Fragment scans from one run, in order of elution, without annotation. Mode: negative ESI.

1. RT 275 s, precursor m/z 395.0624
(148.0425,100%)
(46.9949,67%)
(116.0368,67%)
(59.0131,33%)
(74.0224,33%)
(128.0289,33%)
(319.0040,33%)

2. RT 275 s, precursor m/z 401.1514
(148.0425,100%)
(160.0654,100%)
(88.0379,67%)
(180.0631,67%)
(188.0308,67%)
(395.0555,67%)
(59.0142,33%)
(63.9604,33%)
(88.0273,33%)
(116.0308,33%)
(116.0717,33%)
(146.0778,33%)
(163.0372,33%)
(180.0254,33%)
(181.0506,33%)
(218.0951,33%)
(319.0718,33%)
(335.0469,33%)

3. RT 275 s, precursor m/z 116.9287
(99.9239,100%)
(41.0043,25%)

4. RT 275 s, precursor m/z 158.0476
(59.0163,100%)
(60.0202,82%)
(74.0237,49%)
(61.9868,33%)
(78.9621,16%)

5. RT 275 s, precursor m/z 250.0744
(73.0128,100%)
(46.9988,50%)
(61.9923,50%)
(103.0236,50%)
(121.0314,25%)
(148.0408,25%)
(235.1175,25%)

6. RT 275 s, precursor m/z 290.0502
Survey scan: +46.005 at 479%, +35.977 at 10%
(46.9959,100%)
(110.0584,50%)
(186.1205,50%)

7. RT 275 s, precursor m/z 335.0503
(46.9949,100%)
(148.0442,100%)
(100.0405,9%)
(114.0265,5%)
(164.0705,5%)
(59.0109,2%)
(61.9912,2%)
(144.0335,2%)

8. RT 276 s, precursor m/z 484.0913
(484.0902,100%)
(371.1990,25%)
(415.1967,25%)

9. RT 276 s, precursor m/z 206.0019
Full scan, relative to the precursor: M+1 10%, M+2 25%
(46.9959,100%)
(130.0849,20%)
(147.0270,20%)

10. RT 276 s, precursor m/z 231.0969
(46.9988,100%)
(61.9901,100%)
(74.0249,100%)
(101.0677,100%)
(171.1392,100%)
(47.9972,50%)
(85.0316,50%)
(112.0381,50%)
(127.0276,50%)

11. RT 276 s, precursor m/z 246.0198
(46.9969,100%)
(100.0433,8%)
(148.0391,8%)
(59.0174,6%)
(164.0651,3%)

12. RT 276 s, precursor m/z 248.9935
(61.9890,100%)
(46.9978,16%)
(98.0617,4%)
(148.0391,4%)

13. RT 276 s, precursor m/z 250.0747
(73.0152,100%)
(61.9879,47%)
(121.0345,47%)
(46.9959,31%)
(103.0250,31%)
(61.9945,16%)
(105.0387,16%)
(148.0442,16%)

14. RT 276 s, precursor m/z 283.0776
(61.9890,100%)

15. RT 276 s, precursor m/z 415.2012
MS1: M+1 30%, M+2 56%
(116.0717,100%)
(335.0932,80%)
(116.0641,40%)
(148.0374,40%)
(184.0388,40%)
(113.0697,20%)
(143.1209,20%)
(160.0583,20%)
(175.9873,20%)
(187.0994,20%)
(194.0415,20%)
(244.1111,20%)

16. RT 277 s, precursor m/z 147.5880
(46.9968,100%)

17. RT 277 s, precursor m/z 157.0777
(59.0142,100%)

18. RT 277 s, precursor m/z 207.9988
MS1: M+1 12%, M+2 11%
(46.9968,100%)
(134.0295,14%)
(148.0390,14%)

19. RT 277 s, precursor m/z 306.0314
(46.9978,100%)
(148.0441,56%)
(111.0245,37%)
(112.0202,37%)
(85.0108,19%)
(100.0348,19%)

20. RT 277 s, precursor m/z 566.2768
(219.0735,100%)
(219.0860,100%)
(319.0767,67%)
(395.0554,67%)
(484.0961,67%)
(484.1085,67%)
(88.0405,33%)
(148.0356,33%)
(185.0542,33%)
(195.0802,33%)
(218.0909,33%)
(219.1068,33%)
(301.1243,33%)
(379.0666,33%)
(549.2554,33%)

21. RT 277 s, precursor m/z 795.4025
(795.4127,100%)
(566.2689,67%)
(765.3347,67%)
(765.3735,67%)
(395.0498,33%)
(484.0807,33%)
(566.1285,33%)
(765.4396,33%)

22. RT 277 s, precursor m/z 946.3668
(946.3543,100%)
(765.4007,7%)
(206.0116,4%)
(795.3809,4%)
(943.3611,4%)

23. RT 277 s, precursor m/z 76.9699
(59.9668,100%)

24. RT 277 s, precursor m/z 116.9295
(99.9252,100%)
(43.0197,60%)
(41.0043,40%)

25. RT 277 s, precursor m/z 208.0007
(46.9959,100%)
(48.9933,25%)

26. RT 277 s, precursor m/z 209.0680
(148.0390,100%)

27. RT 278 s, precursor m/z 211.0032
(78.9571,100%)

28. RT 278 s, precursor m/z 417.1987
(148.0441,100%)
(325.1898,100%)
(343.1611,100%)
(115.0595,67%)
(313.1234,67%)
(357.1778,67%)
(357.2070,67%)
(46.9968,33%)
(74.0224,33%)
(116.0655,33%)
(130.0864,33%)
(145.0538,33%)
(150.0495,33%)
(169.0938,33%)
(186.1223,33%)
(196.0568,33%)
(210.0649,33%)
(226.1236,33%)

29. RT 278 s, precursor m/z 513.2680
(513.2655,100%)
(271.1433,50%)
(87.0570,25%)
(148.0424,25%)
(299.9599,25%)
(331.0950,25%)
(343.1507,25%)
(373.1614,25%)

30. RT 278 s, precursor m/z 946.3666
(946.3672,100%)
(262.0196,8%)
(513.2496,8%)
(513.2910,8%)
(797.3199,8%)

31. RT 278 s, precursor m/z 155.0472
(59.0152,100%)
(76.9720,50%)
(93.0473,17%)
(94.9833,17%)
(109.0377,17%)

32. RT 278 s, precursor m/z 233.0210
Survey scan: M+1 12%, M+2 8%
(61.9868,100%)
(59.0120,18%)
(46.9969,9%)

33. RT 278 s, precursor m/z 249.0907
(61.9857,100%)
(46.9949,7%)
(101.0238,7%)
(105.0357,7%)
(133.0407,7%)
(233.1587,7%)

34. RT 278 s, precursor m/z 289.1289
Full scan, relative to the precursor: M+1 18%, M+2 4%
(61.9912,100%)
(153.0681,100%)
(41.9973,67%)
(125.0714,67%)
(152.0857,67%)
(115.0189,33%)
(121.0299,33%)

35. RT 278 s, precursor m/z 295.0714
(78.9583,100%)
(96.9696,33%)
(171.0050,33%)

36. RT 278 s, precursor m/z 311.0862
(89.0241,100%)
(90.0306,80%)
(59.0163,40%)
(155.0424,20%)
(171.0013,20%)
(250.0923,20%)

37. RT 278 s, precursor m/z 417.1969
(148.0459,100%)
(299.9770,100%)
(343.1612,100%)
(373.1751,100%)
(47.0007,50%)
(165.9928,50%)
(206.0076,50%)
(262.0037,50%)
(299.9624,50%)
(357.1752,50%)
(387.1857,50%)

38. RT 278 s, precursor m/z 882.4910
(882.5007,100%)
(838.4545,20%)
(838.4870,20%)
(539.9299,10%)

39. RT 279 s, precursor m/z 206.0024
(46.9949,100%)
(59.0131,50%)
(102.0575,25%)

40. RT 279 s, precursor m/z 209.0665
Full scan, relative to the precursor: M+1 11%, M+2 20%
(46.9959,100%)
(61.9879,100%)

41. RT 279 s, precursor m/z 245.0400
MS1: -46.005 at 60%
(61.9879,100%)
(59.0142,12%)
(74.0200,6%)
(128.0305,6%)
(129.0405,6%)

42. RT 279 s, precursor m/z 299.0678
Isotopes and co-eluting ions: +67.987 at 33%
(59.0142,100%)
(61.9901,33%)
(116.0323,33%)
(119.0317,33%)
(128.0289,33%)
(130.0897,33%)
(216.9946,33%)

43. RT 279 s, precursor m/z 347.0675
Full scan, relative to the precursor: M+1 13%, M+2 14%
(128.0336,100%)
(148.0442,48%)
(46.9978,15%)
(100.0376,6%)
(100.0447,4%)
(160.0600,4%)

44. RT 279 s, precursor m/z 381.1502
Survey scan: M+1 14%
(128.0352,100%)
(160.0653,12%)
(100.0390,6%)
(59.0142,6%)
(119.0317,5%)
(89.0241,5%)
(74.0248,5%)
(101.0253,3%)

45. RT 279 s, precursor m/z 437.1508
(128.0352,100%)
(160.0635,23%)
(116.0353,5%)
(119.0332,5%)
(160.0511,5%)
(258.1198,5%)
(61.9868,3%)
(74.0224,3%)
(89.0281,3%)
(100.0362,3%)
(100.0433,3%)
(101.0238,3%)
(111.0186,3%)
(113.0248,3%)
(119.0409,3%)
(144.0756,3%)
(158.9597,3%)
(167.0409,3%)

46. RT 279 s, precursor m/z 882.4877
(882.4882,100%)
(838.4789,9%)
(144.0284,4%)
(167.0463,4%)
(518.6948,4%)

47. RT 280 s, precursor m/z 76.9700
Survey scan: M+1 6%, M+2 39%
(59.9723,100%)
(76.9708,100%)

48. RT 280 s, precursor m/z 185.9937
(63.9570,100%)
(114.0235,100%)

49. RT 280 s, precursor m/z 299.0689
(59.0174,100%)
(61.9890,67%)
(74.0224,67%)
(88.0379,67%)
(128.0321,67%)
(156.9871,67%)
(173.0175,67%)
(186.1243,67%)
(216.9988,67%)
(116.0293,33%)
(157.1244,33%)
(159.0767,33%)
(228.1694,33%)

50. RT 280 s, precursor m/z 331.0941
(128.0353,100%)
(148.0460,36%)
(111.0216,25%)
(46.9998,21%)
(74.0273,5%)
(100.0419,5%)
(151.0513,5%)
(59.0142,3%)
(73.0272,3%)
(115.0144,3%)
(160.0600,3%)
(189.0670,3%)

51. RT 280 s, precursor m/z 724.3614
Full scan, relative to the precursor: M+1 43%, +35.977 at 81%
(694.3618,100%)
(128.0321,60%)
(148.0477,40%)
(706.3467,40%)
(706.3206,20%)

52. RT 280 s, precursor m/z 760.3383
(724.3518,100%)
(694.3507,41%)
(760.3442,32%)
(706.3542,16%)
(725.3430,16%)
(724.3177,16%)
(128.0337,8%)
(526.2460,8%)
(531.0015,8%)
(673.4645,8%)
(694.3063,8%)
(695.3470,8%)

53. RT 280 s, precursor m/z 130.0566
(58.0317,100%)
(42.0010,80%)
(41.9973,40%)

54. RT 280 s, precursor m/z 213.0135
(42.0001,100%)
(75.0122,100%)
(95.0381,100%)

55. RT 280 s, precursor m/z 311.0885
(61.9901,100%)
(89.0215,100%)
(128.0337,50%)

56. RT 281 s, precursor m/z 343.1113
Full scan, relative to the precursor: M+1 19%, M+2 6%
(128.0369,100%)
(283.2660,5%)
(88.0484,4%)
(160.0618,4%)
(299.9698,4%)

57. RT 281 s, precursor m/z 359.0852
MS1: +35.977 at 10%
(128.0337,100%)
(160.0618,5%)
(59.0142,4%)
(74.0285,4%)

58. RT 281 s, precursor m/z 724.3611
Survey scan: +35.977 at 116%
(128.0353,100%)
(694.3470,100%)
(724.3518,60%)
(694.3803,40%)
(160.0547,20%)
(688.3248,20%)
(692.3157,20%)
(695.3359,20%)

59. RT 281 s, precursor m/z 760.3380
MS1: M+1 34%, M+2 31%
(724.3669,100%)
(694.3544,67%)
(706.3504,25%)
(760.3287,25%)
(725.3770,16%)
(724.3215,16%)
(391.2137,8%)
(692.3231,8%)
(694.3063,8%)
(725.3354,8%)
(725.3959,8%)

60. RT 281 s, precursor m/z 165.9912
(45.9927,100%)
(61.9901,100%)
(108.0261,100%)

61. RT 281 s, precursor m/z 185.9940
(101.9765,100%)
(114.0219,100%)

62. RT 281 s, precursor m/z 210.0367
(67.0305,100%)
(41.0142,50%)

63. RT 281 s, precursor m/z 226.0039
(130.0880,100%)

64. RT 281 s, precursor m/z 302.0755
(80.9131,100%)
(80.9206,100%)
(128.0415,100%)
(41.9964,50%)
(61.9878,50%)
(119.0316,50%)
(143.1125,50%)

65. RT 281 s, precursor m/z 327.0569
(128.0368,100%)
(59.0152,50%)
(61.9834,50%)
(78.9583,50%)
(226.0792,50%)

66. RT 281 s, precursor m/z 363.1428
(142.0487,100%)
(111.0156,26%)
(128.0272,13%)
(150.0151,13%)
(165.9946,13%)

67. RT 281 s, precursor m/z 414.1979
(299.1695,100%)
(281.1555,52%)
(129.0659,31%)
(151.0892,31%)
(114.0189,21%)
(131.0466,21%)
(142.0521,21%)
(168.1122,21%)
(414.1978,21%)
(70.0267,10%)
(114.0129,10%)
(114.0264,10%)
(128.0304,10%)
(131.0385,10%)
(169.0609,10%)
(186.1185,10%)
(200.1407,10%)
(239.1376,10%)

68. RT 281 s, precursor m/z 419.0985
(226.0052,100%)
(295.0231,75%)
(281.1532,50%)
(299.1792,50%)
(327.0498,50%)
(128.0320,25%)
(148.0236,25%)
(225.9207,25%)
(414.1863,25%)

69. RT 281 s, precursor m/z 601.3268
(306.0748,100%)
(226.0074,50%)
(299.9769,50%)
(306.0576,50%)
(319.0817,50%)
(419.0908,50%)

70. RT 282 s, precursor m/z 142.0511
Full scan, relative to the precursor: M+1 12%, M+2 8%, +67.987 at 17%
(59.0131,100%)

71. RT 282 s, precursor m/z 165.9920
(122.0321,100%)

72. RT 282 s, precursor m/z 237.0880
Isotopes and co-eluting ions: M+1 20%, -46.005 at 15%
(107.0528,100%)
(59.0152,50%)
(61.9845,50%)

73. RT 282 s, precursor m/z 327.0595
(128.0336,100%)
(144.0452,100%)
(148.0407,100%)

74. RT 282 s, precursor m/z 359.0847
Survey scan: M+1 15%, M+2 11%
(128.0336,100%)
(160.0582,3%)

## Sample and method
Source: Homo sapiens
Acquired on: ABI Sciex 6600 TripleTOF
Study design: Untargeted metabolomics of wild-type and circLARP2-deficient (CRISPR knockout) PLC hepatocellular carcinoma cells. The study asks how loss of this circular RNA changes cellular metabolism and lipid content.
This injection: material: Cultured cells; strain: PLC/PRF/5 (PLC) hepatocellular carcinoma cell line; genotype: circLARP2 knockout; chromatography: HILIC; ACQUITY UPLC BEH Amide (100 x 2.1mm,1.7um)
Dataset: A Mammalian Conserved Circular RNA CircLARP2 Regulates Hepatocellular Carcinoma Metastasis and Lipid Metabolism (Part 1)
